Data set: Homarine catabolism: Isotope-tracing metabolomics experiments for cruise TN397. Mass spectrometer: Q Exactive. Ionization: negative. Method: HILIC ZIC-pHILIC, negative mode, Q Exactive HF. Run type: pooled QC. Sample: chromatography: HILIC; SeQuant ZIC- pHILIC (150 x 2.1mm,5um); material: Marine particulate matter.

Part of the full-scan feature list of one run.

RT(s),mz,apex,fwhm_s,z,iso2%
130,249.1779,5.7e4,7,-,-
130,239.1128,4.4e4,45,-,-
131,214.0808,9.7e4,37,-,-
132,201.0771,1.1e5,14,-,-
132,199.0734,6.7e4,8,-,-
132,68.0243,6.2e4,20,-,-
133,283.1191,1.5e5,10,-,-
133,117.0448,9.7e4,10,-,-
134,92.0206,4.2e5,5,-,-
134,93.0178,3.4e5,5,-,-
134,61.0013,2.7e5,5,-,-
134,91.9560,1.2e5,5,-,-
134,156.9958,9.6e4,6,-,-
134,248.7667,5.7e4,5,-,-
135,201.1243,2.3e5,8,-,-
135,173.0454,1.8e5,7,-,-
135,226.9916,6.1e4,13,-,-
135,97.0648,4.8e4,8,-,-
136,150.0011,3.5e5,4,-,-
136,314.0848,1.2e5,4,-,-
136,143.0705,1.2e5,7,-,-
136,417.2287,9.2e4,5,-,-
136,225.1608,7.2e4,8,-,-
136,108.0444,6.5e4,7,-,-
136,134.0544,5.4e4,17,-,-
137,117.0547,3.1e5,4,-,-
137,187.0611,2.4e5,10,-,-
137,99.0441,1.9e5,4,-,-
137,221.0680,1.8e5,4,-,-
137,111.0077,1.8e5,4,-,-
137,231.1351,1.6e5,6,-,-
137,159.1020,1.4e5,5,-,-
137,152.9856,1.2e5,5,-,-
137,158.0816,5.3e4,5,-,-
137,145.0863,4.3e4,10,-,-
138,357.0621,5.6e5,4,-,-
138,61.0174,5.5e5,15,-,-
138,129.0548,4.3e5,4,-,-
138,187.1084,2.9e5,4,-,-
138,99.0077,2.3e5,4,-,-
138,207.1025,1.9e5,5,-,-
138,186.1132,1.5e5,5,-,-
138,258.1461,1.4e5,4,-,-
138,187.0973,9.4e4,5,-,-
138,127.0027,8.7e4,7,-,-
138,113.0233,7.0e4,13,-,-
138,131.0602,6.8e4,7,-,-
139,217.1193,2.0e5,4,-,-
139,289.0933,1.8e5,5,-,-
139,251.1042,9.5e4,5,-,-
140,85.0284,5.7e5,8,-,-
140,157.0114,5.3e4,30,-,-
141,164.0458,8.9e4,41,-,-
141,135.0191,4.9e4,30,-,-
142,110.0713,8.5e4,21,-,-
142,85.0032,5.1e4,9,-,-
142,151.0506,5.1e4,10,-,-
142,137.0541,5.1e4,11,-,-
142,158.0352,5.0e4,8,-,-
142,108.0322,4.8e4,8,-,-
143,169.0976,1.9e5,43,-,-
143,61.0040,9.5e4,21,-,-
143,134.0463,7.0e4,19,-,-
144,122.0349,4.2e5,4,-,-
144,76.9869,4.1e5,11,-,-
144,88.9869,6.4e4,29,-,-
145,147.0304,6.7e4,57,-,-
145,90.9702,6.7e4,18,-,-
145,134.0589,5.1e4,8,-,-
145,115.0027,4.4e4,7,-,-
145,115.0139,4.3e4,16,-,-
146,137.0347,1.9e5,21,-,-
146,154.0615,7.8e4,21,-,-
146,100.0029,6.5e4,57,-,-
146,180.0776,6.0e4,13,-,-
146,147.0556,5.0e4,8,-,-
146,164.0653,4.5e4,11,-,-
147,109.0509,1.2e5,11,-,-
148,112.0398,2.5e5,6,-,-
148,202.0731,2.0e5,9,-,-
148,225.0892,1.8e5,5,-,-
148,179.0569,1.5e5,13,-,-
148,178.0616,1.4e5,13,-,-
148,80.0242,1.1e5,21,-,-
148,61.0360,1.1e5,11,-,-
148,119.0479,1.0e5,5,-,-
148,85.0396,9.3e4,15,-,-
148,126.0299,8.5e4,17,-,-
148,228.0891,8.4e4,11,-,-
148,137.0711,6.7e4,16,-,-
148,218.1047,6.6e4,9,-,-
148,74.9927,6.5e4,19,-,-
148,177.0411,5.6e4,6,-,-
148,255.1001,5.5e4,9,-,-
148,205.0729,4.6e4,16,-,-
150,293.1763,5.4e4,5,-,-
151,154.9978,8.4e4,9,-,-
151,116.0343,5.8e4,13,-,-
151,61.0431,4.6e4,5,-,-
154,117.0193,8.5e4,12,-,-
154,196.0625,6.8e4,39,-,-
155,122.0238,2.9e5,18,-,-
155,68.0243,4.4e4,6,-,-
156,72.9919,1.2e5,8,-,-
156,191.0570,6.9e4,27,-,-
156,230.1048,6.6e4,26,-,-
156,141.0661,6.3e4,23,-,-
156,137.0541,5.5e4,13,-,-
156,200.0574,4.9e4,13,-,-
156,108.0323,4.7e4,5,-,-
157,122.0350,5.1e5,14,-,-
157,161.0462,1.4e5,6,-,-
157,101.0346,8.5e4,6,-,-
157,121.0591,7.8e4,40,-,-
157,211.0736,6.5e4,26,-,-
157,94.0036,6.5e4,7,-,-
157,201.0890,6.5e4,38,-,-
157,61.2216,5.0e4,7,-,-
157,189.0889,4.6e4,5,-,-
157,126.0299,4.5e4,6,-,-
158,61.0368,8.6e4,12,-,-
158,123.0302,4.8e4,22,-,-
159,114.9351,1.3e5,5,-,-
160,61.0269,1.1e5,17,-,-
160,239.1400,7.4e4,124,-,-
160,206.0465,4.3e4,9,-,-
161,114.9353,1.7e5,6,-,-
161,337.9066,8.0e4,6,-,-
161,116.9334,7.9e4,13,-,-
161,182.0123,5.8e4,14,-,-
161,265.1298,4.4e4,5,-,-
162,61.9982,1.3e5,96,-,-
162,213.0891,1.0e5,9,-,-
162,228.0699,7.0e4,5,-,-
162,137.0711,5.2e4,6,-,-
162,107.0604,4.4e4,11,-,-
163,170.0466,6.0e4,6,-,-
163,99.0553,5.3e4,29,-,-
163,147.0304,5.0e4,17,-,-
164,82.9598,7.0e4,51,-,-
165,139.0617,6.7e4,10,-,-
165,134.0463,5.1e4,7,-,-
166,126.0300,5.8e4,15,-,-
167,139.9372,6.5e4,28,-,-
167,83.0433,5.9e4,24,-,-
168,293.1765,6.4e4,34,-,-
168,151.0506,5.6e4,24,-,-
168,134.8937,5.4e4,20,-,-
170,176.0824,6.8e4,16,-,-
170,99.0077,6.0e4,19,-,-
170,179.0569,5.5e4,16,-,-
170,178.0728,5.5e4,22,-,-
170,93.0196,4.9e4,12,-,-
171,96.0080,1.1e5,15,-,-
171,213.0891,7.8e4,8,-,-
171,134.0589,6.3e4,25,-,-
171,196.9102,4.9e4,12,-,-
171,177.0413,4.7e4,11,-,-
172,117.0196,1.1e5,10,-,-
172,176.0572,9.5e4,12,-,-
172,85.0032,8.6e4,23,-,-
172,96.0193,8.3e4,24,-,-
172,125.0711,8.3e4,16,-,-
172,80.0242,7.8e4,14,-,-
172,93.0276,6.7e4,28,-,-
172,137.0711,6.4e4,14,-,-
172,193.0728,6.3e4,39,-,-
172,147.0556,5.3e4,6,-,-
172,124.0588,4.7e4,7,-,-
172,243.1000,4.7e4,16,-,-
172,126.0664,4.6e4,13,-,-
172,199.0621,4.6e4,5,-,-
172,152.0822,4.5e4,12,-,-
172,129.0296,4.4e4,19,-,-
174,174.0667,8.3e4,18,-,-
174,169.0513,6.5e4,42,-,-
174,115.0058,5.1e4,14,-,-
174,117.0546,4.7e4,7,-,-
174,213.0887,6.8e4,7,-,-
174,164.0571,6.4e4,8,-,-
174,178.0616,5.2e4,13,-,-
174,189.0891,5.0e4,16,-,-
176,110.0713,6.4e4,18,-,-
176,205.0728,5.4e4,23,-,-
177,82.0480,4.9e4,14,-,-
178,133.9908,1.0e5,12,-,-
178,213.0737,1.0e5,11,-,-
178,213.0889,6.7e4,6,-,-
178,230.1049,5.4e4,14,-,-
178,139.0616,4.3e4,13,-,-
179,98.9657,4.7e5,88,-,-
179,187.1085,5.7e4,8,-,-
179,134.0463,5.6e4,20,-,-
179,228.0697,5.2e4,15,-,-
180,214.0809,1.0e5,24,-,-
180,79.9562,4.9e4,19,-,-
185,170.0467,5.0e4,19,-,-
185,117.0196,4.9e4,13,-,-
185,105.9823,4.8e4,8,-,-
185,121.0591,5.5e4,5,-,-
185,200.0575,5.2e4,12,-,-
185,226.9731,4.4e4,12,-,-
187,169.0512,5.2e4,6,-,-
187,124.0585,4.8e4,9,-,-
187,109.9410,5.9e4,77,-,-
187,193.0727,5.9e4,29,-,-
187,66.0166,5.6e4,9,-,-
187,139.9372,4.6e4,16,-,-
188,136.9904,5.4e4,10,-,-
188,178.0616,5.2e4,23,-,-
188,80.0242,4.8e4,6,-,-
190,96.0193,5.0e4,12,-,-
191,61.0360,1.2e5,62,-,-
191,134.8937,5.2e4,21,-,-
192,125.0347,4.6e5,31,-,-
192,157.0114,5.8e4,24,-,-
192,243.0998,5.5e4,6,-,-
193,134.0350,4.6e5,18,-,-
193,134.0715,3.0e5,33,-,-
193,63.9994,1.2e5,59,-,-
193,117.0196,9.7e4,6,-,-
193,150.0301,8.2e4,59,-,-
193,336.3279,8.0e4,27,-,-
193,311.1691,6.5e4,6,-,-
193,176.0936,5.6e4,13,-,-
193,238.1277,5.5e4,53,-,-
193,61.0105,5.4e4,5,-,-
193,230.1048,5.3e4,5,-,-
194,211.0736,6.4e4,18,-,-
194,241.0840,5.3e4,36,-,-
194,199.0619,4.3e4,11,-,-
195,61.0018,2.5e5,5,-,-
195,158.0716,1.0e5,9,-,-
195,218.1046,6.4e4,6,-,-
195,221.1545,6.3e4,52,-,-
196,172.9574,6.4e4,38,-,-
196,110.0713,4.5e4,30,-,-
197,61.0044,9.0e4,5,-,-
197,134.0543,5.5e4,32,-,-
199,192.9130,7.0e4,13,-,-
199,143.0705,5.1e4,22,-,-
199,289.0932,4.4e4,6,-,-
199,194.9100,4.3e4,9,-,-
200,147.0556,6.0e4,18,-,-
200,226.9678,4.7e4,10,-,-
201,170.0466,4.9e4,8,-,-
202,79.9562,4.7e4,9,-,-
203,159.0303,4.6e4,17,-,-
204,61.9695,5.8e4,14,-,-
204,239.1130,4.3e4,45,-,-
205,160.9718,6.8e4,10,-,-
205,99.0077,6.8e4,22,-,-
206,112.0587,5.6e4,5,-,-
206,238.1276,4.7e4,7,-,-
206,88.9869,4.3e4,8,-,-
207,122.0350,5.1e5,28,-,-
207,110.9747,2.8e5,13,-,-
207,178.0264,8.5e4,9,-,-
207,293.1765,7.0e4,16,-,-
207,149.0541,6.8e4,15,-,-
207,249.0982,6.5e4,14,-,-
207,123.0300,5.8e4,16,-,-
207,119.0435,5.1e4,13,-,-
208,165.0776,1.4e5,21,-,-
208,93.0447,1.2e5,49,-,-
208,112.0506,9.7e4,15,-,-
208,180.0774,5.1e4,10,-,-
208,108.0192,2.8e5,43,-,-
208,126.0299,7.6e4,14,-,-
208,200.0575,6.5e4,9,-,-
208,108.0323,4.5e4,15,-,-
209,200.0938,1.4e5,24,-,-
209,61.0039,9.2e4,10,-,-
209,218.1046,6.5e4,10,-,-
209,336.3280,5.9e4,10,-,-
209,205.0725,5.7e4,9,-,-
209,201.0890,5.3e4,29,-,-
209,223.0739,5.1e4,5,-,-
210,61.0175,4.6e5,14,-,-
210,76.9869,4.3e5,20,-,-
210,84.9501,1.8e5,12,-,-
210,196.0625,7.7e4,31,-,-
210,115.0139,4.9e4,22,-,-
210,224.0941,4.6e4,8,-,-
211,82.9530,3.9e5,9,-,-
211,122.0238,3.8e5,20,-,-
211,61.0019,1.7e5,5,-,-
211,90.9702,4.4e4,11,-,-
212,114.9352,1.2e5,61,-,-
212,146.0464,8.3e4,82,-,-
213,230.1050,5.9e4,17,-,-
214,76.0028,2.1e5,12,-,-
214,94.0400,1.6e5,34,-,-
214,214.0798,1.1e5,11,-,-
214,68.0243,8.4e4,59,-,-
214,248.7664,7.7e4,26,-,-
214,100.0030,6.9e4,29,-,-
214,105.9825,6.7e4,17,-,-
214,211.9117,6.1e4,9,-,-
214,119.0479,5.5e4,9,-,-
214,243.0999,5.3e4,13,-,-
214,226.9629,5.3e4,18,-,-
214,249.1783,5.0e4,5,-,-
215,151.0505,7.7e4,37,-,-
215,164.0572,5.4e4,27,-,-
216,120.0432,5.4e4,7,-,-
217,93.0276,7.3e4,20,-,-
217,171.1384,6.9e4,74,-,-
218,123.0666,2.3e5,38,-,-
218,117.0197,1.0e5,24,-,-
218,166.0617,1.0e5,13,-,-
218,112.0142,7.0e4,60,-,-
218,191.0568,6.9e4,36,-,-
218,96.0193,6.6e4,31,-,-
218,131.0435,6.2e4,5,-,-
218,82.0480,4.9e4,16,-,-
218,103.0291,4.7e4,7,-,-
219,82.9598,8.2e4,72,-,-
219,217.1194,5.2e4,8,-,-
220,115.0057,5.1e4,19,-,-
220,88.9870,4.7e4,8,-,-
221,103.0390,2.5e5,21,-,-
222,84.0192,2.7e5,5,-,-
222,104.0243,2.1e5,13,-,-
222,73.0158,1.8e5,4,-,-
222,117.0199,1.3e5,4,-,-
222,134.0589,1.0e5,43,-,-
222,97.0032,7.6e4,10,-,-
222,200.0575,7.5e4,6,-,-
222,218.1046,7.4e4,34,-,-
222,155.0012,7.2e4,16,-,-
222,93.0197,6.8e4,57,-,-
222,170.0467,6.5e4,6,-,-
222,164.0652,6.2e4,11,-,-
222,187.0982,4.3e4,7,-,-
223,213.0737,1.3e5,12,-,-
223,336.3279,7.3e4,36,-,-
225,108.0444,4.5e4,19,-,-
225,124.0337,4.3e4,8,-,-
226,87.0076,2.6e5,35,-,-
226,61.0368,7.9e4,16,-,-
226,187.1085,7.0e4,12,-,-
226,141.0660,6.3e4,6,-,-
226,239.1131,5.3e4,26,-,-
226,311.1695,5.2e4,6,-,-
227,115.0390,3.7e5,23,-,-
227,205.1595,1.6e5,148,-,-
227,221.1547,6.4e4,10,-,-
227,222.9699,5.4e4,10,-,-
228,214.0809,9.6e4,13,-,-
228,139.0061,7.0e4,19,-,-
228,147.0557,6.7e4,10,-,-
228,197.0822,5.7e4,11,-,-
228,207.0879,5.3e4,10,-,-
228,61.0360,1.2e5,30,-,-
228,293.1764,6.8e4,32,-,-
228,139.0616,6.8e4,48,-,-
228,128.0092,5.1e4,9,-,-
229,63.9994,9.0e4,16,-,-
229,88.0393,4.9e4,7,-,-
230,134.0463,1.3e5,16,-,-
230,248.7662,4.7e4,10,-,-
231,143.0354,4.4e4,6,-,-
232,122.0350,5.0e5,18,-,-
232,111.0077,6.9e4,46,-,-
234,172.9573,1.3e5,34,-,-
234,238.1278,6.1e4,21,-,-
235,249.9703,2.3e5,280,-,-
235,215.0926,1.1e5,7,-,-
235,139.9372,6.4e4,70,-,-
236,207.0660,4.0e5,6,-,-
236,134.0463,1.5e5,13,-,-
236,211.0973,1.2e5,6,-,-
236,146.0545,9.1e4,25,-,-
236,109.9409,7.0e4,28,-,-
236,196.0625,6.5e4,38,-,-
237,61.0015,4.8e5,8,-,-
237,129.0184,1.6e5,21,-,-
237,61.0045,1.0e5,17,-,-
237,163.0757,9.9e4,5,-,-
238,228.0891,9.0e4,6,-,-
238,208.1101,6.4e4,12,-,-
238,94.0035,6.2e4,4,-,-
238,249.1832,5.8e4,7,-,-
238,131.0435,5.7e4,17,-,-
238,222.9698,5.0e4,13,-,-
239,256.2365,1.6e5,29,-,-
239,78.9177,4.8e4,5,-,-
239,61.0272,1.4e5,15,-,-
239,214.0810,1.2e5,13,-,-
239,170.9963,8.1e4,32,-,-
239,211.9123,7.2e4,20,-,-
239,105.9825,6.2e4,10,-,-
239,103.0291,5.4e4,12,-,-
239,106.0971,5.1e4,8,-,-
239,212.2353,4.4e4,8,-,-
240,283.2646,5.3e5,393,-,-
240,87.0440,4.2e5,171,-,-
240,115.0754,2.9e5,220,-,-
243,85.0284,3.2e5,200,-,-
